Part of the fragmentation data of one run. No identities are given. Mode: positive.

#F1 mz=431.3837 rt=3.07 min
116.968 <330>;
134.978 <45>;
195.036 <803>;
237.083 <1000>

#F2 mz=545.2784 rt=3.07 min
165.026 <167>;
183.036 <138>;
183.044 <284>;
183.056 <50>;
229.000 <404>;
361.089 <106>;
379.108 <72>;
435.172 <1000>;
545.285 <493>

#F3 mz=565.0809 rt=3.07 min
116.968 <51>;
195.036 <301>;
268.949 <51>;
310.994 <49>;
329.007 <152>;
371.054 <1000>;
565.078 <79>

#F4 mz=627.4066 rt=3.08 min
167.070 <205>;
203.146 <58>;
219.176 <1000>

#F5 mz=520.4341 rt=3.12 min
177.110 <80>;
223.169 <293>;
225.187 <91>;
239.152 <47>;
240.162 <70>;
355.264 <57>;
405.303 <91>;
467.389 <131>;
485.393 <291>;
485.426 <100>;
503.304 <271>;
503.383 <59>;
503.404 <1000>;
520.441 <241>

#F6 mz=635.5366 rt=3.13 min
241.063 <52>;
337.207 <99>;
353.207 <72>;
355.215 <1000>;
373.227 <109>;
441.327 <129>;
579.261 <105>;
635.535 <446>

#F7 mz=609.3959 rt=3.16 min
167.069 <73>;
219.174 <47>;
415.208 <1000>;
433.371 <316>;
573.216 <73>;
609.399 <352>

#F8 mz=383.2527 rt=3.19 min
309.214 <95>;
323.225 <1000>;
323.252 <54>;
324.231 <43>;
383.258 <240>

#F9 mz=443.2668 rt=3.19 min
309.210 <1000>;
323.225 <112>;
327.218 <93>;
383.244 <102>;
443.265 <849>

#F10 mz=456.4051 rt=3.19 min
456.260 <165>;
456.275 <302>;
456.326 <55>;
456.404 <1000>

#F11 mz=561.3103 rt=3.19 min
217.018 <1000>;
367.282 <104>;
501.275 <89>;
561.310 <177>

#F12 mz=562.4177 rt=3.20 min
217.018 <1000>;
218.020 <393>;
368.266 <44>;
368.284 <55>;
480.289 <50>;
502.272 <180>;
521.236 <115>;
562.424 <193>

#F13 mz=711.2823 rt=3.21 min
232.983 <48>;
309.210 <79>;
324.905 <131>;
427.011 <1000>;
445.018 <97>;
711.280 <779>

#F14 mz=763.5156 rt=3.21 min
309.210 <185>;
327.219 <16>;
383.247 <101>;
401.258 <90>;
419.224 <95>;
475.292 <18>;
635.491 <135>;
653.502 <218>;
727.539 <276>;
763.515 <1000>

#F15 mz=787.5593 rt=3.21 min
309.209 <269>;
383.246 <98>;
401.257 <71>;
443.267 <1000>;
635.489 <90>;
653.499 <114>;
727.539 <399>;
787.559 <934>

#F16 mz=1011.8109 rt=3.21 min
309.211 <69>;
667.518 <1000>;
727.538 <131>;
1011.811 <929>

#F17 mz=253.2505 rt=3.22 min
59.064 <406>;
116.969 <775>;
134.979 <58>;
195.036 <1000>

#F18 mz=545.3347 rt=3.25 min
140.987 <71>;
201.045 <968>;
351.312 <112>;
425.228 <124>;
449.008 <127>;
471.195 <130>;
484.970 <66>;
486.957 <198>;
545.338 <1000>

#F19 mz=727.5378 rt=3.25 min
309.210 <160>;
443.268 <115>;
667.516 <1000>;
727.542 <85>

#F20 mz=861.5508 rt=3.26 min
232.983 <53>;
325.035 <65>;
503.236 <439>;
517.253 <138>;
577.277 <722>;
705.471 <83>;
765.240 <30>;
765.487 <60>;
801.423 <46>;
820.211 <31>;
861.545 <1000>

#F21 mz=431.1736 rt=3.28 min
116.969 <200>;
134.978 <43>;
161.036 <49>;
195.037 <788>;
237.082 <1000>;
431.176 <200>

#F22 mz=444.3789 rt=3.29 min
58.891 <31>;
59.063 <500>;
59.075 <134>;
250.126 <26>;
310.223 <132>;
323.223 <87>;
323.233 <175>;
324.227 <314>;
324.256 <77>;
383.976 <64>;
384.220 <32>;
384.259 <127>;
444.380 <1000>

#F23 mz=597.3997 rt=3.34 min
219.174 <1000>;
319.222 <77>;
403.199 <87>;
496.199 <41>;
524.347 <71>;
562.471 <44>;
580.355 <45>;
580.381 <89>;
597.397 <343>

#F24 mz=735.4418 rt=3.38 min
184.068 <14>;
184.083 <9>;
348.873 <13>;
424.997 <28>;
450.992 <128>;
541.384 <56>;
637.409 <9>;
675.176 <27>;
675.213 <27>;
675.276 <27>;
735.441 <1000>

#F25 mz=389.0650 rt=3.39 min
116.968 <382>;
134.979 <54>;
195.036 <1000>;
371.054 <182>;
389.063 <54>

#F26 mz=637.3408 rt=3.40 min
165.030 <27>;
241.059 <10>;
297.126 <30>;
353.189 <102>;
443.002 <6>;
525.218 <44>;
581.281 <149>;
635.318 <17>;
637.341 <1000>

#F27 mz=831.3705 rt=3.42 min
116.968 <22>;
195.035 <236>;
441.980 <21>;
442.988 <11>;
576.972 <18>;
581.271 <21>;
581.295 <11>;
619.007 <65>;
637.340 <207>;
637.385 <14>;
813.030 <20>;
831.367 <1000>

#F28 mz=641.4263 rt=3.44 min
195.046 <43>;
219.173 <1000>;
389.053 <46>

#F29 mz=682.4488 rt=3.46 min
59.068 <88>;
353.187 <186>;
578.305 <95>;
581.279 <143>;
608.267 <98>;
619.430 <247>;
637.339 <1000>

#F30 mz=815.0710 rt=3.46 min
324.910 <65>;
427.006 <481>;
603.030 <904>;
621.041 <1000>;
797.054 <572>;
815.070 <446>

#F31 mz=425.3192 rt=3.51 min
83.101 <47>;
98.981 <51>;
195.036 <517>;
217.015 <38>;
231.175 <194>;
324.230 <322>;
327.284 <92>;
365.031 <98>;
365.125 <195>;
407.241 <52>;
425.321 <1000>

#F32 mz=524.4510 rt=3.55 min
104.110 <226>;
117.071 <159>;
184.075 <1000>;
421.321 <416>;
421.331 <151>;
439.206 <232>;
471.428 <80>;
480.392 <606>;
483.168 <162>;
489.428 <448>;
506.364 <746>;
507.425 <955>;
524.451 <464>

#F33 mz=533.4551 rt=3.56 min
175.148 <30>;
195.033 <132>;
201.164 <21>;
497.439 <139>;
515.457 <34>;
533.454 <1000>

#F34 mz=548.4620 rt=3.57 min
81.072 <78>;
173.139 <190>;
203.109 <155>;
204.099 <248>;
251.204 <550>;
261.217 <140>;
270.085 <285>;
279.231 <302>;
365.292 <221>;
427.365 <120>;
531.430 <500>;
531.448 <1000>;
531.467 <167>

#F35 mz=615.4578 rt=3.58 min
217.036 <74>;
237.084 <233>;
421.230 <310>;
615.462 <1000>

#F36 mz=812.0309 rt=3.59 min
441.982 <120>;
515.897 <50>;
618.005 <1000>;
812.036 <248>

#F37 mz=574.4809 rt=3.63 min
195.036 <239>;
223.170 <68>;
277.214 <108>;
277.226 <145>;
279.235 <184>;
473.362 <169>;
487.373 <71>;
503.329 <87>;
521.435 <96>;
539.451 <293>;
556.456 <168>;
557.454 <1000>;
557.493 <191>;
574.477 <775>

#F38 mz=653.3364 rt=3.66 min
329.094 <89>;
353.000 <126>;
369.181 <843>;
369.205 <60>;
409.064 <97>;
447.167 <300>;
485.086 <74>;
485.129 <59>;
541.159 <578>;
593.227 <65>;
597.216 <1000>;
597.256 <49>;
651.195 <68>;
653.339 <594>

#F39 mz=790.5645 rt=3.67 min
166.063 <8>;
184.074 <184>;
359.121 <9>;
605.550 <11>;
650.433 <16>;
754.557 <17>;
772.542 <131>;
772.576 <9>;
790.558 <1000>

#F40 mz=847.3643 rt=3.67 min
116.970 <128>;
195.036 <1000>;
369.186 <75>;
653.348 <74>;
847.355 <484>

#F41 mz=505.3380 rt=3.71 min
59.066 <269>;
116.965 <48>;
195.036 <202>;
311.214 <39>;
445.028 <188>;
445.203 <23>;
445.264 <94>;
505.340 <1000>

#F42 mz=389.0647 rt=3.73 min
116.969 <373>;
134.978 <50>;
195.036 <1000>;
371.054 <181>;
389.063 <55>

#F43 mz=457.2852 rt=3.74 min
116.971 <103>;
214.126 <60>;
289.100 <185>;
323.228 <367>;
345.161 <456>;
401.221 <950>;
457.287 <1000>

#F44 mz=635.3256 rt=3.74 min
163.107 <18>;
163.116 <30>;
219.175 <56>;
279.125 <15>;
335.183 <42>;
355.216 <26>;
355.887 <17>;
361.110 <26>;
440.981 <107>;
467.138 <133>;
523.195 <67>;
523.207 <21>;
579.260 <269>;
635.322 <1000>

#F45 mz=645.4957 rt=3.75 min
184.074 <495>;
585.265 <46>;
645.489 <1000>

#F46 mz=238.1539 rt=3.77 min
98.976 <42>;
112.052 <45>;
116.969 <566>;
117.972 <653>;
134.980 <160>;
135.979 <49>;
154.094 <53>;
195.033 <410>;
196.039 <1000>;
196.147 <129>;
238.153 <453>

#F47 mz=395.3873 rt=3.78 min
69.073 <61>;
98.938 <152>;
116.966 <66>;
140.988 <135>;
159.004 <162>;
195.031 <171>;
201.043 <1000>;
232.983 <215>;
233.989 <197>;
293.008 <126>;
395.392 <603>

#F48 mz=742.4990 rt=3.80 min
184.073 <281>;
742.500 <1000>

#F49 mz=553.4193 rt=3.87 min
59.063 <139>;
119.087 <30>;
553.413 <1000>

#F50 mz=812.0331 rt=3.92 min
441.987 <126>;
618.004 <1000>;
812.033 <251>

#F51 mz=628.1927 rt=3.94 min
207.036 <66>;
223.063 <239>;
266.999 <201>;
281.052 <285>;
281.078 <66>;
341.024 <235>;
355.068 <869>;
359.039 <87>;
371.103 <1000>;
389.107 <65>;
429.087 <86>;
445.124 <243>;
593.185 <64>;
628.195 <547>

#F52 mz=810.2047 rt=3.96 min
615.992 <100>;
616.172 <1000>;
616.227 <40>;
810.202 <892>

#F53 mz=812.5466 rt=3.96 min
184.074 <175>;
617.184 <21>;
618.016 <10>;
618.031 <31>;
618.196 <124>;
627.516 <42>;
627.544 <52>;
766.248 <57>;
766.264 <11>;
794.545 <23>;
812.539 <1000>

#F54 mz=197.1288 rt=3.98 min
88.941 <133>;
113.036 <267>;
113.953 <75>;
114.955 <123>;
116.969 <1000>;
117.973 <392>;
118.975 <149>;
155.083 <620>;
155.987 <66>;
197.130 <662>

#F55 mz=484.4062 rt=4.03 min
175.011 <345>;
231.079 <149>;
355.203 <752>;
411.260 <421>;
411.277 <1000>;
424.266 <151>;
467.331 <352>

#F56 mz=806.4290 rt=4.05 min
59.067 <104>;
184.070 <183>;
612.186 <1000>;
746.237 <491>

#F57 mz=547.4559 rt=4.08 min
292.196 <136>;
427.008 <398>;
487.032 <123>;
530.429 <1000>;
547.456 <59>

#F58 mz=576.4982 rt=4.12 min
223.166 <93>;
261.223 <100>;
279.231 <940>;
280.063 <46>;
315.239 <49>;
461.352 <59>;
523.455 <110>;
541.457 <193>;
559.469 <1000>;
576.492 <618>

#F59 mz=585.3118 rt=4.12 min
116.970 <212>;
195.037 <1000>;
195.058 <72>;
585.307 <521>

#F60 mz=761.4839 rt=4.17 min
184.073 <147>;
195.036 <48>;
219.175 <938>;
511.201 <39>;
688.416 <90>;
701.208 <45>;
701.378 <60>;
744.472 <140>;
761.480 <1000>

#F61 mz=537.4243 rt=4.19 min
59.064 <289>;
116.974 <51>;
195.034 <509>;
337.202 <86>;
477.190 <206>;
477.313 <206>;
537.429 <1000>

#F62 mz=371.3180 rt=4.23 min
116.969 <488>;
129.055 <45>;
134.978 <82>;
159.015 <55>;
192.896 <52>;
195.036 <1000>;
232.982 <48>;
268.949 <117>;
295.008 <61>;
311.000 <197>;
329.009 <292>;
353.037 <62>;
353.055 <44>;
371.320 <146>

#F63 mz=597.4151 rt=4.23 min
317.183 <324>;
402.190 <91>;
403.193 <46>;
403.217 <91>;
537.244 <88>;
597.412 <1000>

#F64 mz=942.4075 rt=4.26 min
195.037 <531>;
748.354 <116>;
748.381 <58>;
838.031 <122>;
882.441 <63>;
924.424 <96>;
942.406 <1000>

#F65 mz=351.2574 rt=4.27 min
116.969 <10>;
146.878 <32>;
148.889 <60>;
149.020 <95>;
157.098 <39>;
157.132 <33>;
195.031 <152>;
232.982 <68>;
293.001 <91>;
309.985 <16>;
351.256 <1000>

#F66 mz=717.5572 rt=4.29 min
184.073 <568>;
463.331 <289>;
640.470 <31>;
655.374 <31>;
699.572 <24>;
717.557 <1000>

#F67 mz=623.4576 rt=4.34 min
59.063 <65>;
195.036 <35>;
371.055 <89>;
545.288 <39>;
623.451 <1000>

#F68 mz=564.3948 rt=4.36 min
157.138 <67>;
159.079 <45>;
195.035 <56>;
423.380 <111>;
472.336 <272>;
472.362 <39>;
564.392 <1000>

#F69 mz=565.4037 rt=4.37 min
116.968 <59>;
195.036 <305>;
310.997 <66>;
329.006 <152>;
371.054 <1000>;
565.403 <144>

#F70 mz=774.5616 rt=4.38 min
184.072 <297>;
756.551 <681>;
774.559 <1000>

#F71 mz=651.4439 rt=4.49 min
130.025 <85>;
184.072 <1000>;
185.075 <114>;
198.084 <131>;
217.017 <378>;
219.175 <200>;
220.081 <339>;
416.258 <352>;
457.330 <848>;
457.355 <200>;
591.102 <182>;
651.449 <214>

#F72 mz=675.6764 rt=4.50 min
184.073 <306>;
185.077 <110>;
186.078 <47>;
303.306 <53>;
321.314 <94>;
338.342 <1000>;
675.675 <296>

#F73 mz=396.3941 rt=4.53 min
59.065 <544>;
71.086 <49>;
101.062 <145>;
149.022 <1000>;
195.034 <121>;
202.044 <158>;
202.053 <61>;
249.073 <136>;
294.026 <99>;
379.211 <224>

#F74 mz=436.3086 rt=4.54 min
232.985 <30>;
376.003 <39>;
376.289 <271>;
436.309 <1000>

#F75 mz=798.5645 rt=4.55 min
184.074 <186>;
738.459 <42>;
780.503 <27>;
780.553 <401>;
780.606 <18>;
798.560 <1000>

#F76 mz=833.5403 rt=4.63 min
163.107 <31>;
184.075 <61>;
195.042 <25>;
219.172 <18>;
417.162 <253>;
524.266 <41>;
592.249 <29>;
592.276 <126>;
648.330 <91>;
704.415 <48>;
730.469 <16>;
770.530 <72>;
773.281 <83>;
833.545 <1000>

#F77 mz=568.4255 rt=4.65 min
131.089 <57>;
133.102 <53>;
145.103 <48>;
157.099 <66>;
159.118 <42>;
175.145 <57>;
187.146 <36>;
209.132 <38>;
269.203 <43>;
338.258 <81>;
349.254 <37>;
430.331 <41>;
476.363 <216>;
568.425 <1000>

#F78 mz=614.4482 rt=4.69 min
205.036 <68>;
223.052 <428>;
279.120 <80>;
555.381 <1000>

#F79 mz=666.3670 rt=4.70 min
509.181 <109>;
565.246 <84>;
621.307 <1000>;
666.368 <924>

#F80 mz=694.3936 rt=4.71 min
74.098 <67>;
271.207 <55>;
433.156 <69>;
509.189 <253>;
565.251 <171>;
566.259 <82>;
579.531 <315>;
579.569 <108>;
621.311 <1000>;
622.319 <371>;
694.392 <527>

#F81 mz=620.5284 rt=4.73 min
223.054 <146>;
226.987 <114>;
271.204 <208>;
279.108 <68>;
279.128 <75>;
335.179 <252>;
397.065 <82>;
415.143 <447>;
415.167 <63>;
433.150 <156>;
453.113 <80>;
509.183 <1000>;
565.246 <942>;
605.278 <330>

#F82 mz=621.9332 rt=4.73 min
215.143 <81>;
223.052 <332>;
241.062 <42>;
271.206 <152>;
279.114 <260>;
335.177 <185>;
397.060 <82>;
433.153 <175>;
453.122 <370>;
509.185 <1000>;
510.190 <52>;
565.247 <592>;
566.253 <49>

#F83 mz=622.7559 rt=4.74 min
223.052 <256>;
224.055 <136>;
272.210 <102>;
279.114 <151>;
280.118 <133>;
335.177 <111>;
336.180 <143>;
434.156 <110>;
453.122 <166>;
454.125 <282>;
509.184 <346>;
510.188 <1000>;
565.245 <94>;
566.250 <640>

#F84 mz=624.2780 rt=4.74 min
223.052 <218>;
224.055 <203>;
272.210 <125>;
280.117 <177>;
336.179 <166>;
399.066 <118>;
454.126 <136>;
455.126 <238>;
456.134 <218>;
510.188 <258>;
511.189 <779>;
512.192 <1000>;
567.251 <418>;
568.255 <877>

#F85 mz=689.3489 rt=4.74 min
69.048 <239>;
621.316 <63>;
629.337 <51>;
689.343 <1000>

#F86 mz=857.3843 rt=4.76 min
195.035 <262>;
237.083 <1000>;
643.291 <108>;
857.380 <359>

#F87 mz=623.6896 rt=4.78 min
223.052 <184>;
224.056 <162>;
272.210 <78>;
279.114 <104>;
280.118 <139>;
336.180 <118>;
337.183 <94>;
435.159 <86>;
454.126 <203>;
455.128 <244>;
510.188 <466>;
511.192 <1000>;
566.250 <186>;
567.253 <756>

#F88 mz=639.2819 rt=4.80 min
454.126 <43>;
509.185 <76>;
510.188 <178>;
566.250 <146>;
621.309 <99>;
622.313 <1000>

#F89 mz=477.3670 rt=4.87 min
59.066 <1000>;
195.035 <265>;
415.000 <166>;
417.158 <443>;
459.417 <58>;
477.360 <474>

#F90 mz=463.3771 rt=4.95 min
125.063 <99>;
127.041 <33>;
167.069 <42>;
167.080 <77>;
177.092 <39>;
195.041 <173>;
305.249 <52>;
403.358 <198>;
403.367 <60>;
403.380 <149>;
445.357 <266>;
463.375 <1000>

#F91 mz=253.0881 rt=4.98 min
59.065 <417>;
116.969 <770>;
134.980 <53>;
195.036 <1000>;
253.089 <93>

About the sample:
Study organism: Homo sapiens/Rattus norvegicus
This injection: method: QTOF positive mode
Study: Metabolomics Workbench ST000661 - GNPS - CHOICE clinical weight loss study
